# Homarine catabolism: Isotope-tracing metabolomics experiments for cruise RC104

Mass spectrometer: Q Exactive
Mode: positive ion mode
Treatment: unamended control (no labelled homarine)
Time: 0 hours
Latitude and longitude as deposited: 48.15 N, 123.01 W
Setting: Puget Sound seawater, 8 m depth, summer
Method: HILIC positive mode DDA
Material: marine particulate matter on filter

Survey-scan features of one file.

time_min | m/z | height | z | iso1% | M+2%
0.23 | 195.123 | 1.1e4 | - | - | -
0.41 | 195.123 | 9.0e3 | - | - | -
0.88 | 195.123 | 7.4e3 | - | - | -
0.88 | 218.154 | 7.1e3 | - | - | -
0.96 | 94.547 | 1.1e4 | - | - | -
1.01 | 83.066 | 1.9e4 | - | - | -
1.01 | 267.172 | 6.6e3 | - | - | -
1.03 | 84.058 | 3.3e4 | - | - | -
1.03 | 89.080 | 6.5e3 | - | - | -
1.10 | 83.056 | 2.0e4 | - | - | -
1.10 | 206.190 | 6.6e3 | - | - | -
1.13 | 195.122 | 8.2e3 | - | - | -
1.23 | 568.296 | 3.2e4 | - | - | -
1.23 | 293.190 | 6.5e3 | - | - | -
1.25 | 124.044 | 8.3e3 | - | - | -
1.28 | 143.154 | 7.1e3 | - | - | -
1.30 | 522.294 | 2.9e4 | 1 | 23 | -
1.30 | 442.337 | 1.8e4 | 1 | 30 | -
1.30 | 569.299 | 1.1e4 | - | - | -
1.30 | 580.336 | 8.9e3 | - | - | -
1.30 | 213.094 | 6.8e3 | - | - | -
1.33 | 382.279 | 7.2e3 | - | - | -
1.35 | 473.264 | 2.8e4 | - | - | -
1.35 | 367.269 | 1.2e4 | - | - | -
1.35 | 462.236 | 8.4e3 | - | - | -
1.35 | 412.326 | 7.1e3 | - | - | -
1.38 | 404.194 | 1.2e4 | - | - | -
1.38 | 331.209 | 1.0e4 | - | - | -
1.38 | 195.123 | 7.9e3 | - | - | -
1.38 | 492.283 | 7.3e3 | - | - | -
1.40 | 384.295 | 3.5e4 | 1 | 23 | -
1.40 | 354.285 | 2.4e4 | - | - | -
1.40 | 456.223 | 1.5e4 | - | - | -
1.40 | 411.165 | 6.8e3 | - | - | -
1.43 | 479.299 | 2.1e4 | - | - | -
1.43 | 586.307 | 1.6e4 | - | - | -
1.43 | 336.253 | 1.3e4 | - | - | -
1.43 | 333.206 | 9.4e3 | - | - | -
1.43 | 314.269 | 6.5e3 | - | - | -
1.45 | 273.185 | 2.0e4 | - | - | -
